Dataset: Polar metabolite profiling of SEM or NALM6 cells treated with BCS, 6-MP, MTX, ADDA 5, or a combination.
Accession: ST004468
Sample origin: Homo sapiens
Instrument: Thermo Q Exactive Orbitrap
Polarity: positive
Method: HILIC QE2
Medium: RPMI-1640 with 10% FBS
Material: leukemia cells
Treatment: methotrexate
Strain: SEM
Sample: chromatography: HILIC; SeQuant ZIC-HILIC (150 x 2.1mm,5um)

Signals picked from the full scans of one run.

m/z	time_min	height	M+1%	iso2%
124.096	5.07	3.1e5	-	-
152.034	5.07	2.5e5	-	-
140.016	5.07	2.3e5	-	-
135.080	5.07	2.3e5	-	-
71.060	5.07	2.0e5	-	-
141.102	5.07	1.6e5	-	-
187.071	5.07	1.4e5	-	-
198.087	5.07	1.4e5	-	-
157.097	5.07	1.3e5	-	-
99.079	5.10	1.6e6	-	-
124.082	5.10	1.5e6	-	-
139.074	5.10	1.1e6	-	-
138.055	5.10	9.5e5	-	-
96.068	5.10	4.7e5	-	-
99.068	5.10	4.7e5	-	-
143.101	5.10	2.2e5	-	-
266.022	5.10	2.1e5	-	-
187.098	5.10	1.5e5	-	-
126.086	5.10	1.4e5	-	-
187.079	5.12	3.4e5	-	-
438.059	5.12	3.4e5	-	-
150.055	5.12	3.2e5	-	-
300.064	5.12	2.5e5	-	-
216.087	5.12	2.2e5	-	-
459.974	5.12	1.5e5	-	-
239.139	5.12	1.5e5	-	-
122.060	5.12	1.5e5	-	-
173.038	5.12	1.4e5	-	-
76.039	5.15	1.2e6	-	-
158.092	5.15	5.9e5	-	-
157.061	5.15	5.6e5	-	-
96.056	5.15	5.2e5	-	-
124.094	5.15	4.1e5	-	-
82.048	5.15	2.3e5	-	-
210.135	5.15	2.1e5	-	-
80.049	5.15	2.0e5	-	-
105.045	5.15	1.9e5	-	-
70.065	5.15	1.8e5	-	-
154.080	5.15	1.7e5	-	-
108.068	5.15	1.6e5	-	-
323.080	5.15	1.4e5	-	-
194.092	5.17	1.4e5	-	-
169.061	5.17	1.4e5	-	-
220.082	5.17	1.3e5	-	-
223.017	5.17	1.3e5	-	-
218.140	5.17	1.3e5	-	-
346.978	5.17	1.3e5	-	-
202.071	5.19	9.1e5	-	-
132.102	5.22	1.2e6	-	-
89.997	5.24	4.5e5	-	-
367.004	5.24	3.9e5	-	-
152.016	5.24	3.4e5	-	-
414.028	5.24	3.2e5	-	-
813.973	5.24	3.1e5	-	-
544.032	5.24	2.3e5	-	-
612.998	5.24	2.0e5	-	-
280.038	5.24	1.8e5	-	-
382.999	5.24	1.5e5	-	-
110.060	5.24	1.5e5	-	-
191.129	5.24	1.3e5	-	-
155.081	5.27	8.8e5	-	-
395.994	5.27	2.2e5	-	-
124.082	5.29	1.6e6	-	-
73.076	5.29	1.0e6	-	-
156.011	5.29	6.3e5	-	-
124.125	5.29	3.2e5	-	-
195.135	5.29	2.6e5	-	-
135.080	5.29	2.1e5	-	-
395.971	5.29	1.8e5	-	-
103.040	5.29	1.6e5	-	-
162.066	5.29	1.4e5	-	-
88.076	5.31	1.1e6	-	-
184.006	5.31	4.2e5	-	-
365.997	5.31	2.9e5	-	-
209.038	5.31	2.3e5	-	-
295.049	5.31	2.2e5	-	-
294.054	5.34	5.6e5	-	-
282.054	5.34	5.4e5	-	-
243.023	5.34	3.3e5	-	-
321.064	5.34	2.9e5	-	-
270.054	5.34	2.7e5	-	-
267.043	5.34	2.6e5	-	-
296.069	5.34	2.2e5	-	-
200.001	5.34	2.2e5	-	-
307.049	5.34	2.0e5	-	-
178.097	5.34	2.0e5	-	-
232.119	5.34	1.9e5	-	-
336.023	5.34	1.8e5	-	-
108.044	5.34	1.7e5	-	-
257.022	5.34	1.7e5	-	-
269.058	5.34	1.6e5	-	-
137.090	5.34	1.6e5	-	-
143.093	5.34	1.6e5	-	-
207.088	5.34	1.5e5	-	-
166.061	5.34	1.5e5	-	-
221.103	5.34	1.4e5	-	-
100.076	5.34	1.4e5	-	-
111.075	5.34	1.4e5	-	-
210.087	5.34	1.3e5	-	-
179.027	5.36	2.1e5	-	-
88.021	5.39	1.6e5	-	-
126.087	5.39	1.5e5	-	-
413.976	5.41	4.8e5	-	-
130.159	5.41	2.9e5	-	-
206.066	5.41	1.3e5	-	-
124.096	5.43	2.8e5	-	-
200.176	5.43	2.6e5	-	-
174.090	5.43	1.5e5	-	-
316.041	5.46	1.7e6	-	-
287.015	5.46	6.4e5	-	-
179.081	5.46	6.0e5	-	-
209.055	5.46	5.3e5	-	-
424.026	5.46	4.1e5	-	-
211.053	5.46	3.7e5	-	-
124.123	5.46	3.7e5	-	-
413.982	5.46	3.4e5	-	-
298.049	5.46	3.3e5	-	-
266.059	5.46	2.7e5	-	-
453.025	5.46	2.7e5	-	-
480.035	5.46	2.3e5	-	-
225.033	5.46	2.0e5	-	-
268.074	5.46	1.8e5	-	-
243.043	5.46	1.5e5	-	-
212.038	5.46	1.4e5	-	-
124.082	5.48	1.3e6	-	-
227.048	5.48	6.3e5	-	-
188.055	5.51	1.8e5	-	-
455.032	5.53	4.1e5	-	-
211.071	5.53	3.8e5	-	-
247.092	5.53	3.1e5	-	-
138.116	5.53	2.9e5	-	-
354.987	5.53	1.8e5	-	-
317.045	5.53	1.6e5	-	-
293.070	5.56	1.9e5	-	-
250.064	5.56	1.3e5	-	-
454.017	5.58	1.4e5	-	-
99.079	5.60	1.4e6	-	-
76.039	5.60	1.1e6	-	-
101.035	5.60	1.0e6	-	-
814.932	5.60	1.0e6	-	-
124.051	5.60	8.1e5	-	-
82.053	5.60	6.4e5	-	-
239.066	5.60	6.3e5	-	-
107.060	5.60	6.1e5	-	-
97.063	5.60	5.5e5	-	-
89.997	5.60	4.8e5	-	-
215.066	5.60	4.5e5	-	-
276.071	5.60	3.2e5	-	-
398.976	5.60	2.2e5	-	-
285.108	5.60	2.1e5	-	-
140.034	5.60	2.0e5	-	-
103.500	5.60	1.6e5	-	-
353.116	5.63	6.2e5	-	-
377.984	5.63	1.8e5	-	-
165.996	5.63	1.3e5	-	-
636.998	5.63	1.3e5	-	-
245.076	5.70	2.6e5	-	-
204.123	5.73	1.0e6	-	-
271.038	5.73	6.6e5	12	21
431.093	5.73	4.7e5	-	-
194.140	5.73	4.3e5	-	-
124.022	5.73	1.5e5	-	-
235.130	5.73	1.3e5	-	-
148.060	5.75	1.5e6	5	-
192.124	5.75	9.8e5	-	-
231.135	5.75	3.6e5	-	-
233.151	5.75	3.2e5	-	-
190.050	5.75	2.1e5	-	-
207.124	5.75	1.8e5	-	-
179.112	5.75	1.8e5	-	-
218.103	5.75	1.8e5	-	-
216.124	5.75	1.8e5	-	-
249.145	5.75	1.6e5	-	-
197.092	5.75	1.3e5	-	-
158.045	5.77	1.4e6	-	-
144.982	5.77	4.7e5	-	-
288.090	5.77	3.1e5	-	-
146.980	5.77	1.9e5	-	-
167.112	5.77	1.5e5	-	-
139.061	5.77	1.5e5	-	-
217.097	5.77	1.3e5	-	-
130.086	5.80	1.5e5	-	-
180.088	5.80	1.4e5	-	-
99.079	5.82	1.4e6	-	-
245.065	5.82	1.4e6	10	-
82.053	5.82	7.3e5	-	-
269.076	5.82	1.4e5	-	-
99.068	5.85	4.6e5	-	-
263.076	5.87	1.3e6	16	-
286.092	5.87	1.3e5	-	-
351.010	5.90	4.0e5	-	-
99.068	5.90	3.7e5	-	-
124.102	5.90	2.9e5	-	-
124.072	5.90	2.5e5	-	-
135.081	5.90	1.8e5	-	-
197.123	5.90	1.5e5	-	-
346.978	5.90	1.4e5	-	-
259.092	5.90	1.4e5	-	-
138.116	5.92	5.0e5	-	-
124.124	5.92	4.5e5	-	-
91.107	5.92	1.7e5	-	-
124.083	5.94	1.4e6	-	-
97.063	5.97	5.5e5	-	-
205.119	5.97	1.3e5	-	-
72.068	6.02	7.2e5	-	-
99.068	6.02	4.8e5	-	-
172.072	6.02	1.6e5	-	-
115.050	6.04	1.1e6	-	-
124.083	6.04	1.0e6	-	-
117.066	6.04	7.1e5	-	-
760.582	6.04	3.6e5	-	-
210.135	6.04	2.3e5	-	-
86.073	6.04	2.3e5	-	-
110.060	6.04	1.3e5	-	-
111.066	6.07	1.5e6	-	-
101.035	6.07	1.4e6	-	-
76.039	6.07	1.4e6	-	-
87.055	6.07	1.1e6	-	-
74.060	6.07	1.0e6	-	-
115.087	6.07	9.5e5	-	-
171.124	6.07	1.8e5	-	-
141.113	6.07	1.6e5	-	-
176.106	6.07	1.5e5	-	-
203.112	6.07	1.4e5	-	-
231.097	6.09	1.6e6	-	-
168.011	6.09	1.3e6	-	-
196.060	6.09	1.3e6	13	-
160.060	6.09	1.1e6	-	-
337.030	6.09	7.9e5	-	-
253.081	6.09	7.5e5	-	-
283.038	6.09	7.5e5	-	-
225.087	6.09	5.8e5	-	-
190.071	6.09	4.8e5	-	-
174.076	6.09	3.2e5	-	-
146.980	6.09	2.5e5	-	-
277.102	6.09	2.3e5	-	-
253.104	6.09	2.3e5	-	-
145.097	6.09	1.9e5	-	-
335.015	6.09	1.8e5	-	-
206.066	6.09	1.4e5	-	-
227.103	6.09	1.4e5	-	-
305.097	6.09	1.4e5	-	-
171.088	6.09	1.3e5	-	-
116.071	6.09	1.3e5	-	-
100.087	6.12	1.1e6	-	-
99.092	6.12	8.1e5	-	-
158.092	6.12	7.5e5	-	-
107.060	6.12	7.4e5	-	-
130.097	6.12	7.4e5	-	-
86.084	6.12	5.8e5	-	-
75.055	6.12	4.9e5	-	-
96.056	6.12	4.5e5	-	-
102.066	6.12	4.1e5	-	-
89.071	6.12	3.5e5	-	-
144.113	6.12	2.9e5	-	-
152.118	6.12	2.8e5	-	-
113.107	6.12	2.3e5	-	-
124.096	6.12	2.1e5	-	-
70.065	6.12	1.9e5	-	-
191.129	6.12	1.7e5	-	-
105.045	6.12	1.5e5	-	-
166.117	6.12	1.4e5	-	-
245.150	6.12	1.3e5	-	-
84.056	6.14	5.5e5	-	-
144.077	6.14	4.1e5	-	-
114.102	6.14	3.6e5	-	-
71.060	6.14	1.6e5	-	-
111.075	6.14	1.4e5	-	-
124.098	6.14	1.3e5	-	-
99.079	6.19	1.6e6	-	-
124.051	6.19	4.8e5	-	-
169.145	6.19	2.2e5	-	-
173.056	6.21	2.5e5	-	-
172.067	6.21	1.6e5	-	-
232.101	6.21	1.4e5	-	-
216.134	6.24	1.1e6	-	-
216.086	6.24	9.1e5	-	-
275.123	6.24	7.0e5	-	-
98.048	6.24	6.1e5	-	-
99.068	6.24	4.4e5	-	-
96.068	6.24	4.1e5	-	-
296.131	6.24	3.8e5	-	-
788.614	6.24	2.9e5	-	-
198.104	6.24	1.9e5	-	-
320.069	6.24	1.5e5	-	-
380.167	6.24	1.5e5	-	-
198.076	6.24	1.4e5	-	-
320.078	6.24	1.3e5	-	-
315.118	6.24	1.3e5	-	-
814.932	6.26	1.6e6	32	18
104.053	6.26	1.2e6	-	-
217.082	6.26	8.7e5	-	-
460.041	6.26	4.6e5	-	-
213.087	6.26	4.6e5	-	-
140.044	6.26	4.4e5	-	-
319.020	6.26	4.1e5	-	-
516.037	6.26	3.9e5	-	-
283.092	6.26	3.1e5	-	-
289.055	6.26	3.1e5	-	-
556.031	6.26	3.0e5	-	-
361.123	6.26	2.5e5	-	-
118.065	6.26	2.5e5	-	-
157.072	6.26	2.5e5	-	-
156.067	6.26	2.4e5	-	-
146.060	6.26	2.3e5	-	-
434.935	6.26	2.2e5	-	-
299.123	6.26	2.2e5	-	-
125.023	6.26	1.7e5	-	-
761.586	6.26	1.7e5	-	-
591.084	6.26	1.7e5	-	-
137.034	6.26	1.6e5	-	-
202.082	6.26	1.6e5	-	-
561.073	6.26	1.6e5	-	-
137.045	6.29	4.4e5	-	-
126.055	6.29	2.6e5	-	-
256.056	6.29	1.9e5	-	-
124.099	6.29	1.8e5	-	-
113.023	6.31	1.2e6	-	-
155.069	6.31	1.2e6	-	-
158.068	6.31	1.1e6	-	-
107.065	6.31	3.1e5	-	-
294.081	6.31	3.0e5	-	-
130.159	6.31	2.7e5	-	-
131.034	6.31	2.6e5	-	-
102.058	6.31	2.3e5	-	-
210.061	6.31	1.9e5	-	-
135.080	6.31	1.4e5	-	-
87.055	6.34	1.3e6	-	-
115.087	6.34	9.2e5	-	-
99.092	6.34	7.2e5	-	-
130.098	6.34	7.1e5	-	-
158.092	6.34	6.8e5	-	-
155.093	6.34	6.7e5	-	-
167.129	6.34	6.2e5	-	-
144.113	6.34	2.6e5	-	-
156.078	6.44	1.8e5	-	-
276.071	6.48	3.3e5	-	-
439.063	6.48	2.7e5	-	-
428.083	6.48	2.1e5	-	-
240.050	6.48	1.4e5	-	-
103.058	6.51	1.5e6	9	-
814.932	6.51	1.3e6	35	-
143.082	6.51	1.1e6	-	-
319.065	6.51	1.1e6	-	-
123.055	6.51	1.0e6	-	-
189.087	6.51	9.0e5	-	-
317.097	6.51	8.3e5	10	-
72.044	6.51	8.3e5	-	-
121.069	6.51	7.0e5	-	-
138.076	6.51	6.8e5	-	-
438.123	6.51	5.0e5	-	-
212.055	6.51	5.0e5	-	-
233.077	6.51	4.7e5	-	-
217.045	6.51	3.8e5	-	-
445.108	6.51	3.4e5	-	-
114.055	6.51	2.7e5	-	-
410.073	6.51	2.4e5	-	-
167.045	6.51	2.1e5	-	-
102.052	6.51	1.8e5	-	-
335.107	6.51	1.6e5	-	-
557.117	6.51	1.6e5	-	-
230.102	6.51	1.6e5	-	-
134.118	6.51	1.5e5	-	-
272.087	6.51	1.5e5	-	-
165.087	6.51	1.5e5	-	-
258.060	6.51	1.3e5	-	-
131.082	6.53	1.7e6	-	-
84.044	6.53	1.2e6	-	-
135.080	6.53	1.5e5	-	-
214.071	6.56	1.5e6	10	-
239.066	6.56	1.3e6	-	-
262.092	6.56	1.1e6	11	-
215.066	6.56	5.5e5	-	-
225.087	6.56	5.4e5	-	-
460.042	6.56	4.9e5	-	-
184.108	6.56	3.7e5	-	-
187.071	6.56	2.9e5	-	-
349.123	6.56	2.0e5	-	-
112.039	6.56	1.9e5	-	-
591.085	6.56	1.9e5	-	-
761.586	6.56	1.4e5	-	-
100.112	6.58	9.5e5	-	-
104.071	6.58	5.7e5	-	-
177.087	6.58	2.6e5	-	-
98.068	6.61	1.3e5	-	-
122.071	6.63	1.6e6	-	-
87.092	6.63	1.2e6	-	-
128.118	6.63	1.1e6	-	-
110.071	6.63	1.0e6	-	-
97.076	6.63	6.4e5	-	-
149.082	6.66	1.2e6	-	-
123.079	6.68	1.2e6	-	-
124.091	6.68	1.1e6	-	-
85.040	6.68	1.0e6	-	-
124.083	6.68	9.4e5	-	-
111.066	6.68	6.6e5	-	-
97.063	6.68	3.4e5	-	-
82.052	6.68	3.2e5	-	-
149.095	6.68	1.8e5	-	-
152.057	6.71	1.4e6	-	-
